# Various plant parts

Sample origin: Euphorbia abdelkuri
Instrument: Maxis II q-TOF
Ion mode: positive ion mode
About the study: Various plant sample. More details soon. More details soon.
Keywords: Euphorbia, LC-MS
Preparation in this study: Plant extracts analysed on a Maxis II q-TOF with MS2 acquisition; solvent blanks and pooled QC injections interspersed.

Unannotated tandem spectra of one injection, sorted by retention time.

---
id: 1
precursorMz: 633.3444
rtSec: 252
mz: [83.049,161.078,201.132,209.085,229.159,267.179,295.168,313.177,515.260,516.273]
i: [100,19,21,19,19,25,25,48,87,28]

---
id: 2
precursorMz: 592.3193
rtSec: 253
mz: [83.049,161.096,267.175,277.159,285.185,295.169,313.180,355.189,515.264,516.266]
i: [55,14,39,13,20,48,43,14,100,25]

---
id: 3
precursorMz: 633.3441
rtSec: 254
mz: [83.050,159.086,215.143,253.123,267.176,285.190,295.167,313.180,515.262,516.277]
i: [81,25,28,26,49,26,31,92,100,29]

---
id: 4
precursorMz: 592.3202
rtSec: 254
mz: [83.049,161.096,267.174,277.158,285.185,295.169,313.180,355.190,515.265,516.266]
i: [48,12,33,11,17,43,36,13,100,25]

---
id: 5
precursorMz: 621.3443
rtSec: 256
mz: [267.176,277.156,285.185,295.173,296.177,313.177,455.202,503.266,515.258,603.249]
i: [72,27,31,58,27,86,35,100,57,40]

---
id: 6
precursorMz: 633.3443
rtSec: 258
mz: [83.047,187.110,229.122,267.174,277.162,285.184,295.168,313.178,515.262,516.267]
i: [53,22,19,55,22,19,64,77,100,27]

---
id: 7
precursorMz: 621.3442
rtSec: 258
mz: [83.048,239.143,267.172,295.168,313.180,355.188,455.197,503.262,515.262,603.243]
i: [65,40,36,51,100,38,28,90,45,48]

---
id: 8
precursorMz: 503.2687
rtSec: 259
mz: [161.096,255.130,267.174,277.158,285.184,295.168,296.172,313.179,314.182,503.263]
i: [11,10,26,11,16,48,15,100,16,28]

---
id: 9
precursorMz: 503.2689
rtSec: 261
mz: [225.132,267.173,277.158,285.186,295.170,296.178,313.179,314.184,331.191,503.263]
i: [13,45,20,34,82,15,100,30,15,40]

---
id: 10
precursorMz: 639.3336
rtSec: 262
mz: [88.074,131.047,237.125,255.139,295.166,313.176,373.206,563.261,579.183,580.185]
i: [64,73,20,27,42,57,100,41,20,23]

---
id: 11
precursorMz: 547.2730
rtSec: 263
mz: [131.049,132.051,199.111,217.121,253.159,269.190,279.173,297.185,311.162,357.203]
i: [100,11,6,8,7,5,12,26,13,11]

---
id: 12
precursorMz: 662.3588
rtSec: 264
mz: [88.075,89.077,335.160,395.179,455.199,456.206,515.261,597.269,603.254,604.258]
i: [100,4,3,10,15,3,3,3,25,7]

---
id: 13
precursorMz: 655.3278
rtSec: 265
mz: [102.092,105.034,145.035,267.173,285.180,295.164,537.241,538.243,597.264,598.260]
i: [20,22,23,22,23,23,100,43,57,21]

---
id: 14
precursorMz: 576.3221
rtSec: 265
mz: [109.064,267.174,295.168,297.183,313.178,357.204,373.200,374.203,541.277,542.281]
i: [100,28,40,22,76,13,57,21,57,23]

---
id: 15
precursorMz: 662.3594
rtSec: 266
mz: [83.051,88.075,89.079,395.180,455.203,456.204,537.242,597.263,603.253,604.256]
i: [3,100,6,6,14,5,3,4,17,8]

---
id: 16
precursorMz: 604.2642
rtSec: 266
mz: [203.067,335.160,367.195,395.181,396.185,397.189,455.202,456.205,457.209,604.256]
i: [7,17,4,73,17,4,100,27,5,15]

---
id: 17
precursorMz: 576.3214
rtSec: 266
mz: [109.064,267.174,279.175,285.183,295.169,297.184,313.178,373.200,374.204,541.279]
i: [100,29,14,17,29,20,68,63,20,68]

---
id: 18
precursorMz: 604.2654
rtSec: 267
mz: [203.069,313.180,335.161,336.162,395.181,396.186,455.203,456.205,457.208,604.257]
i: [7,5,17,3,68,16,100,28,5,15]

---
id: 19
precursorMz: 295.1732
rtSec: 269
mz: [161.097,167.073,203.102,221.116,225.125,237.124,238.124,249.163,267.173,277.157]
i: [89,70,93,100,81,63,55,53,59,77]

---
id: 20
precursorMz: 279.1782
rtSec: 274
mz: [105.068,149.023,191.086,195.116,209.134,223.149,233.132,237.127,251.176,279.176]
i: [15,37,8,15,8,9,26,7,10,100]

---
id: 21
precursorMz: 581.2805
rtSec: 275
mz: [131.049,175.112,267.174,285.185,295.168,313.179,314.183,331.188,373.199,503.261]
i: [76,21,32,24,49,100,21,15,28,44]

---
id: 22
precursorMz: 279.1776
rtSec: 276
mz: [117.068,149.023,191.082,195.115,209.131,223.109,233.133,234.136,251.179,279.175]
i: [9,39,9,12,12,9,24,9,8,100]

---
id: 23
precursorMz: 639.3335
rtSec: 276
mz: [83.052,124.038,131.049,255.140,268.174,295.171,296.171,313.180,373.198,563.265]
i: [29,57,66,27,23,38,22,64,100,22]

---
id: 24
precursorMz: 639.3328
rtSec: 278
mz: [124.039,131.050,285.188,295.175,296.166,313.179,373.195,516.266,516.283,517.265]
i: [100,61,22,29,16,43,62,20,15,37]

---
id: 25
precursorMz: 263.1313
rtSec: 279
mz: [109.104,131.041,174.102,175.111,176.114,193.118,203.104,221.116,234.122,263.128]
i: [2,2,10,20,2,2,5,6,4,100]

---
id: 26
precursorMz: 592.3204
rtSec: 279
mz: [83.049,267.175,277.158,285.185,295.170,313.180,355.190,475.232,515.264,516.266]
i: [45,40,14,22,48,44,17,33,100,24]

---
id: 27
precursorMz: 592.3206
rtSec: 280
mz: [83.049,267.175,285.185,295.170,313.180,355.189,373.200,475.231,515.264,516.266]
i: [46,43,23,49,47,18,15,34,100,24]

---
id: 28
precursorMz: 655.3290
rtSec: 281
mz: [80.946,83.056,105.036,267.182,295.169,313.176,537.244,538.245,597.266,598.277]
i: [22,49,84,31,48,39,100,22,92,22]

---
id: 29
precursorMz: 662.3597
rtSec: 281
mz: [88.075,89.080,395.182,396.188,455.202,456.204,537.237,597.266,603.256,604.262]
i: [100,3,8,3,23,5,3,3,26,9]

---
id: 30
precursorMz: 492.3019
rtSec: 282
mz: [253.122,267.175,277.159,285.184,295.169,296.173,313.181,314.183,315.186,475.268]
i: [2,6,3,2,19,4,100,17,2,4]

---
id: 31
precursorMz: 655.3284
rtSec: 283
mz: [105.034,225.128,267.175,277.156,285.185,295.172,313.174,537.242,538.243,597.267]
i: [83,16,40,17,20,35,24,100,19,35]

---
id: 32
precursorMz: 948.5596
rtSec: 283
mz: [279.174,280.177,295.169,297.184,313.179,314.181,379.225,457.257,474.283,475.280]
i: [100,18,12,19,66,13,12,14,41,19]

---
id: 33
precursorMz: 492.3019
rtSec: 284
mz: [253.122,267.175,277.159,285.184,295.170,296.172,313.181,314.183,315.186,475.267]
i: [2,6,3,3,18,4,100,17,2,5]

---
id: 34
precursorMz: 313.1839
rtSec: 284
mz: [123.080,171.081,191.107,207.117,211.112,225.127,253.123,267.174,277.160,295.170]
i: [32,33,26,33,25,35,25,58,25,100]

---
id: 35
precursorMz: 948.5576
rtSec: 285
mz: [279.174,280.177,295.168,297.184,313.179,314.182,379.224,457.257,474.283,475.280]
i: [100,22,11,20,69,14,14,16,42,19]

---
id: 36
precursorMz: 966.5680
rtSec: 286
mz: [255.138,267.174,285.185,295.169,296.173,313.180,314.183,475.268,476.267,492.293]
i: [3,6,3,21,4,100,23,14,3,5]

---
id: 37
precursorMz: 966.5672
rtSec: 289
mz: [267.175,295.168,296.172,313.180,314.183,355.190,397.236,475.267,476.271,492.292]
i: [5,19,4,100,22,3,3,13,3,5]

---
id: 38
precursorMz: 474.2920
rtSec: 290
mz: [83.049,197.097,237.128,251.180,269.190,279.176,280.178,297.185,379.227,457.257]
i: [4,4,11,6,6,100,17,17,9,6]

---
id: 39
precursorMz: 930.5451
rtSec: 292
mz: [237.128,269.191,279.174,280.178,297.184,357.205,379.226,457.257,474.283,475.287]
i: [10,5,100,21,22,8,14,16,49,13]

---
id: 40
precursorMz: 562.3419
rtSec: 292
mz: [88.075,131.049,132.053,157.066,249.164,267.174,277.160,285.182,295.169,313.176]
i: [100,75,6,15,6,20,6,6,25,20]

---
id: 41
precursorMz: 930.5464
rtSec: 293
mz: [237.128,269.190,279.174,280.177,297.185,357.206,379.226,457.257,474.284,475.286]
i: [11,5,100,19,21,7,13,16,48,14]

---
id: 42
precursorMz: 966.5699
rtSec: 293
mz: [255.137,267.174,295.169,296.173,313.180,314.182,397.235,475.267,476.270,492.294]
i: [3,5,20,5,100,23,3,12,3,5]

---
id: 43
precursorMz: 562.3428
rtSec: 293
mz: [88.075,131.049,132.054,157.065,239.179,267.173,295.168,296.171,313.179,355.188]
i: [100,44,5,13,5,24,29,5,24,5]

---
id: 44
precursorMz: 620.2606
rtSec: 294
mz: [105.033,267.173,295.168,313.179,437.191,497.212,559.229,560.231,561.231,620.253]
i: [26,10,14,12,11,16,100,35,8,19]

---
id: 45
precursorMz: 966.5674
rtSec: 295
mz: [267.174,277.157,295.169,296.172,313.180,314.183,397.236,475.266,476.271,492.293]
i: [5,3,20,4,100,22,3,13,4,5]

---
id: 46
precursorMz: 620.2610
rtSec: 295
mz: [105.033,267.173,295.165,313.180,437.191,475.231,497.213,559.228,560.232,561.233]
i: [32,12,11,11,12,6,13,100,35,8]

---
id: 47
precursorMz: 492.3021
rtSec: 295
mz: [253.122,267.175,277.159,285.185,295.170,296.172,313.182,314.184,315.185,475.268]
i: [2,6,3,3,18,5,100,17,2,4]

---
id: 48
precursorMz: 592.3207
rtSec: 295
mz: [83.049,267.175,285.185,295.170,313.181,373.201,475.234,515.265,516.268,517.279]
i: [27,42,24,51,56,18,77,100,25,30]

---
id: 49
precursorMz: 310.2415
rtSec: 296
mz: [107.049,149.060,150.064,181.086,182.089,237.149,238.150]
i: [27,40,4,100,11,19,3]

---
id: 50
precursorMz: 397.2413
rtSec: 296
mz: [229.085,230.095,253.123,257.118,267.200,295.169,296.178,313.179,314.182,397.236]
i: [67,13,12,10,9,64,14,100,24,34]

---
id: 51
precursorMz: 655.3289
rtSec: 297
mz: [105.032,157.125,267.175,277.161,295.169,313.180,355.196,475.234,537.246,538.256]
i: [46,14,46,15,44,62,22,78,100,14]

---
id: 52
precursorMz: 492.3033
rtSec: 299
mz: [253.123,267.174,277.159,285.184,295.170,296.172,313.183,314.184,315.186,475.268]
i: [2,7,3,3,22,5,100,21,3,5]

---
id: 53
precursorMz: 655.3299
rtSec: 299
mz: [105.032,239.142,253.121,267.179,277.157,285.182,295.169,313.177,475.234,537.249]
i: [57,15,15,43,19,29,58,44,65,100]

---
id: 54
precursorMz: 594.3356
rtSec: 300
mz: [161.097,267.175,285.185,295.170,313.180,373.201,475.232,515.264,517.280,518.281]
i: [18,50,30,58,66,19,20,25,100,23]

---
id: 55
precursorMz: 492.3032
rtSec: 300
mz: [225.128,267.175,277.159,285.185,295.170,296.173,313.182,314.184,315.185,475.269]
i: [2,6,3,3,17,4,100,17,2,4]

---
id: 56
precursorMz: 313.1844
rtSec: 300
mz: [163.111,171.082,191.107,207.116,225.127,253.122,267.175,277.159,295.168,313.180]
i: [7,7,5,8,8,5,11,5,24,100]

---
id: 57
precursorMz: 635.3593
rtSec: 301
mz: [124.040,125.008,267.173,277.154,285.181,295.169,313.180,475.228,515.262,517.280]
i: [77,31,76,29,44,88,76,49,46,100]

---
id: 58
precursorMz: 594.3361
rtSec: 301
mz: [161.096,267.175,285.185,295.170,313.181,314.183,355.190,373.201,517.280,518.282]
i: [14,43,26,52,60,15,15,17,100,25]

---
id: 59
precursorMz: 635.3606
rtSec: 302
mz: [124.039,267.171,277.158,285.185,295.170,313.178,355.188,475.233,515.259,517.278]
i: [79,46,40,58,76,94,41,43,28,100]

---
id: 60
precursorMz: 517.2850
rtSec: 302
mz: [237.127,239.105,239.144,249.162,267.174,277.157,295.169,313.180,337.180,355.189]
i: [5,5,6,5,31,18,100,32,11,18]

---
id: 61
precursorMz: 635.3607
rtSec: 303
mz: [124.040,125.005,161.099,267.174,285.185,295.170,313.180,475.232,515.267,517.277]
i: [75,30,27,50,48,75,67,33,22,100]

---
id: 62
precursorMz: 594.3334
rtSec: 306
mz: [83.049,267.174,285.184,295.169,313.179,314.183,355.190,475.231,515.262,517.277]
i: [31,85,46,92,100,29,31,50,51,86]

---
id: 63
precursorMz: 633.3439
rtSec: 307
mz: [121.027,125.006,267.170,295.171,296.169,313.177,314.185,475.234,515.263,575.207]
i: [40,55,41,69,35,73,39,66,71,100]

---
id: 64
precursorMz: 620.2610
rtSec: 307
mz: [105.033,267.174,295.169,313.180,437.193,497.212,559.229,560.231,561.234,620.253]
i: [31,10,14,9,12,18,100,41,8,18]

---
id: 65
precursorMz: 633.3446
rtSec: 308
mz: [121.029,125.005,161.099,267.178,295.170,313.181,475.226,513.183,515.265,575.201]
i: [23,100,20,37,29,24,30,22,38,34]

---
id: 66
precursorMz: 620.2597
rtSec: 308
mz: [105.033,267.173,295.169,313.179,437.194,497.211,559.230,560.232,561.233,620.252]
i: [30,10,12,10,9,14,100,37,8,16]

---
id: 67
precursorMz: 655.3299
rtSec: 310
mz: [105.033,267.174,285.184,295.168,313.179,355.190,475.231,476.233,537.247,538.248]
i: [65,32,21,53,56,20,68,15,100,20]

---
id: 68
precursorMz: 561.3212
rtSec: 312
mz: [88.079,131.050,209.130,295.171,296.174,311.160,313.177,329.193,357.199,561.323]
i: [24,43,19,100,24,26,92,20,19,29]

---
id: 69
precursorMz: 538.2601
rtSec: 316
mz: [105.033,131.049,249.164,267.175,285.183,295.168,313.180,314.183,437.190,477.225]
i: [21,6,6,13,7,23,100,24,19,9]

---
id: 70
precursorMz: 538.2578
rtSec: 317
mz: [105.033,267.175,295.169,313.179,314.183,349.177,377.173,437.192,438.197,477.223]
i: [25,19,24,71,15,12,25,100,28,40]

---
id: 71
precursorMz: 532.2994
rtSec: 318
mz: [237.128,249.165,267.175,277.159,295.172,296.173,313.180,337.180,355.191,395.222]
i: [6,5,20,19,100,19,24,19,23,7]

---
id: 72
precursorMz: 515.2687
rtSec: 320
mz: [225.126,237.126,253.120,267.173,277.159,295.168,296.173,313.179,337.176,355.187]
i: [6,7,6,18,22,100,21,51,12,13]

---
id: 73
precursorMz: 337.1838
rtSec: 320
mz: [151.097,193.098,194.104,221.131,249.162,277.160,278.160,295.162,295.186,309.184]
i: [15,15,10,10,45,100,18,10,12,12]

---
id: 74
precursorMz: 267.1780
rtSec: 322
mz: [169.113,183.109,197.099,197.132,199.113,211.112,211.152,225.126,240.183,249.162]
i: [23,19,22,85,20,31,20,100,20,27]

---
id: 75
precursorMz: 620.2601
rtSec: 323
mz: [105.033,109.064,267.174,295.169,313.177,475.228,497.212,559.227,560.232,561.234]
i: [27,9,9,15,8,9,13,100,36,9]

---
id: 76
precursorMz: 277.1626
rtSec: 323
mz: [84.081,91.056,91.067,105.071,117.072,129.069,191.085,193.103,233.133,249.161]
i: [18,11,16,18,21,10,17,19,100,11]

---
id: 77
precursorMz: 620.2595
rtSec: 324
mz: [105.033,109.064,267.174,295.168,313.179,437.194,497.213,559.228,560.230,620.253]
i: [26,14,10,9,9,9,13,100,37,16]

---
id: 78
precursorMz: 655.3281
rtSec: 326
mz: [85.064,267.176,285.184,295.168,313.176,437.189,475.228,477.223,537.251,538.253]
i: [28,60,35,40,52,33,99,33,100,43]

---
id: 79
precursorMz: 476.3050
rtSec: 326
mz: [209.132,223.114,237.128,251.181,269.191,279.174,280.178,297.186,298.189,459.271]
i: [5,5,11,6,6,100,23,32,8,6]

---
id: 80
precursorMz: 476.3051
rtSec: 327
mz: [195.117,209.133,237.126,251.179,279.174,280.177,297.184,339.193,357.204,459.274]
i: [5,4,7,8,100,24,27,5,5,7]

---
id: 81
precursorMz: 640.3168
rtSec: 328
mz: [103.053,124.040,131.049,132.052,267.174,295.169,313.178,475.231,563.263,564.271]
i: [10,26,100,10,12,18,18,14,31,10]

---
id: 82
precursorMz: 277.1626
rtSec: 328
mz: [84.080,105.069,117.070,149.024,179.088,191.085,205.100,233.132,235.109,277.159]
i: [19,26,32,12,14,15,12,100,13,85]

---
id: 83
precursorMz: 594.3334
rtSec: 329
mz: [267.173,285.185,295.170,313.178,355.190,373.200,437.191,475.230,517.278,537.243]
i: [75,47,93,100,37,32,33,43,90,68]

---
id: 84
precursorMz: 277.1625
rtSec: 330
mz: [91.054,105.069,117.070,129.067,155.084,191.088,209.093,233.134,234.135,277.159]
i: [32,31,35,12,12,17,14,100,10,82]

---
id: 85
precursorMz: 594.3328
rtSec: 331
mz: [225.129,267.173,285.185,295.168,313.179,331.188,475.228,517.274,518.284,537.244]
i: [28,97,50,97,88,28,38,91,30,100]

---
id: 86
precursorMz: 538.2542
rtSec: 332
mz: [267.172,349.175,377.171,378.176,395.182,437.192,438.194,477.224,478.227,538.248]
i: [9,12,30,8,8,100,30,41,15,70]

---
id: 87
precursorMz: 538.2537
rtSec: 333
mz: [267.175,295.170,349.178,377.171,395.181,437.192,438.196,477.222,478.224,538.247]
i: [8,7,12,32,7,100,29,40,12,63]

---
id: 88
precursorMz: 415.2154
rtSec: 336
mz: [207.120,225.126,267.172,277.157,295.169,313.180,314.185,337.181,355.190,356.189]
i: [18,14,23,75,100,59,17,32,52,16]

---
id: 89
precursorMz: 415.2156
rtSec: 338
mz: [208.125,225.116,227.126,267.175,277.160,295.167,296.175,313.178,337.182,355.192]
i: [23,31,17,43,100,100,30,81,45,63]

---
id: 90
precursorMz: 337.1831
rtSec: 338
mz: [89.059,90.062,133.088,151.097,152.100,249.164,277.158,295.165,319.285,319.331]
i: [68,15,20,100,13,17,71,41,42,12]

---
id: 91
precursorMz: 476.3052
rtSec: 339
mz: [195.117,237.127,251.179,269.189,279.174,280.177,297.185,298.188,381.240,459.271]
i: [5,11,7,6,100,23,29,6,5,5]

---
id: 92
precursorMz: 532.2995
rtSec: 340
mz: [237.127,249.164,267.174,277.159,295.170,296.173,313.180,337.180,355.190,395.221]
i: [7,6,22,23,100,21,26,20,21,6]

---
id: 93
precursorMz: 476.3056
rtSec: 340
mz: [237.127,251.179,269.190,279.174,280.178,297.185,298.188,339.194,381.242,459.273]
i: [12,8,6,100,24,30,5,5,4,5]

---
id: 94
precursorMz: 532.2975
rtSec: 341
mz: [237.127,249.164,267.174,277.158,295.169,296.172,313.180,314.184,337.180,355.190]
i: [8,7,25,25,100,23,28,7,22,24]

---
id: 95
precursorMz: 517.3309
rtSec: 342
mz: [225.126,265.156,267.170,279.169,295.166,296.168,313.181,353.177,354.173,517.324]
i: [19,12,17,15,83,29,100,94,23,33]

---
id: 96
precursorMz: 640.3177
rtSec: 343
mz: [131.049,161.096,267.174,295.169,313.179,373.198,475.231,476.234,563.261,564.266]
i: [100,13,28,33,33,15,65,20,37,13]

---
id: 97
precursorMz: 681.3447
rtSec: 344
mz: [123.080,124.040,131.047,267.182,285.183,295.174,313.176,475.234,476.230,563.255]
i: [15,13,100,16,19,35,27,72,13,98]

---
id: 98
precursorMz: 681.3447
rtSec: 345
mz: [131.049,267.174,295.171,313.185,475.230,476.235,563.262,563.354,564.270,679.295]
i: [94,17,27,22,100,12,54,11,12,13]

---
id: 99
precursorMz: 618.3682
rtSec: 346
mz: [109.065,265.158,283.169,293.153,294.156,295.168,311.163,353.174,371.183,475.230]
i: [18,49,25,100,20,25,83,33,29,38]

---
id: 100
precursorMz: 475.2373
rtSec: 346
mz: [237.127,251.176,267.171,279.174,280.178,295.170,297.185,313.178,355.186,475.233]
i: [9,9,7,100,18,14,31,11,8,9]

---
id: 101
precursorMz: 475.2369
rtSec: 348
mz: [251.180,253.156,279.174,280.180,295.165,297.183,313.176,339.192,415.219,475.231]
i: [17,12,100,12,28,43,24,13,13,45]

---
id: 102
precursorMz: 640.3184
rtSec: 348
mz: [131.049,161.096,267.174,295.169,313.180,373.199,475.232,476.234,563.262,564.265]
i: [100,17,31,41,41,17,88,26,45,17]

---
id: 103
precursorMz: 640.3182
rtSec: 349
mz: [131.049,161.097,267.174,285.185,295.169,313.179,373.200,475.232,476.235,563.263]
i: [100,17,30,16,41,41,17,80,23,41]

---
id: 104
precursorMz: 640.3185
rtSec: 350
mz: [131.049,161.096,267.174,285.186,295.169,313.180,373.199,475.231,476.234,563.262]
i: [100,18,31,18,46,44,18,93,29,46]

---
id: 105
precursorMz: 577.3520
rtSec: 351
mz: [225.127,265.160,283.170,293.154,295.167,311.163,312.165,313.180,314.181,329.173]
i: [16,17,26,42,31,100,43,38,28,24]

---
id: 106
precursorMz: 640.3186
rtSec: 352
mz: [131.049,267.175,285.185,295.168,313.179,373.199,475.232,476.235,563.263,564.265]
i: [98,35,17,47,44,18,100,29,52,21]

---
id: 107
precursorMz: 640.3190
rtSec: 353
mz: [131.049,267.174,285.185,295.169,313.179,373.199,475.231,476.234,563.262,564.265]
i: [100,33,17,45,40,17,87,28,44,17]

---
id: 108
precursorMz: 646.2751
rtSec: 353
mz: [131.049,267.174,295.173,437.190,497.213,563.260,585.244,586.250,587.248,646.266]
i: [60,8,7,11,13,8,100,37,9,22]

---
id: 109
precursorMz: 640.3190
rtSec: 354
mz: [131.049,267.174,285.184,295.169,313.180,355.189,373.200,475.232,476.234,563.262]
i: [100,34,18,46,42,18,17,90,26,45]

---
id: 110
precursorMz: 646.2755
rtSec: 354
mz: [131.049,267.174,295.167,437.193,497.211,563.263,585.243,586.248,587.247,646.268]
i: [59,6,8,10,17,9,100,42,8,19]

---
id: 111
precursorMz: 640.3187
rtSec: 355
mz: [131.049,267.174,295.169,313.180,355.190,373.199,475.232,476.235,563.262,564.265]
i: [100,37,48,46,18,17,96,30,47,18]

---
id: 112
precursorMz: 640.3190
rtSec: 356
mz: [131.049,267.174,295.169,313.180,355.189,373.200,475.232,476.236,563.262,564.265]
i: [100,33,46,44,19,17,93,27,43,19]

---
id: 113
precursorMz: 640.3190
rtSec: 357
mz: [131.049,267.174,285.184,295.170,313.179,355.190,373.201,475.232,476.235,563.262]
i: [100,35,19,47,46,20,18,93,29,46]

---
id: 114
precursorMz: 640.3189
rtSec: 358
mz: [131.049,267.174,285.185,295.169,313.180,355.190,475.232,476.234,563.262,564.266]
i: [100,35,17,48,43,18,99,28,44,18]

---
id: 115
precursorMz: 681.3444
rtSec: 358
mz: [131.047,161.096,267.179,295.171,311.163,313.176,415.221,475.232,563.261,564.265]
i: [90,16,15,23,19,21,11,100,90,24]

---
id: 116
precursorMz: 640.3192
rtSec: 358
mz: [131.049,267.174,285.185,295.169,313.179,355.189,373.201,475.232,476.235,563.263]
i: [100,37,17,46,44,19,19,91,26,40]

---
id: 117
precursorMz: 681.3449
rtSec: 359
mz: [131.049,161.097,267.178,295.170,313.179,475.230,475.278,476.236,563.259,564.260]
i: [96,12,22,29,33,95,14,26,100,13]

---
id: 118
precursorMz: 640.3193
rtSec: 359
mz: [131.049,267.174,285.185,295.169,313.179,355.189,373.200,475.232,476.234,563.262]
i: [100,35,19,49,46,18,19,95,26,43]
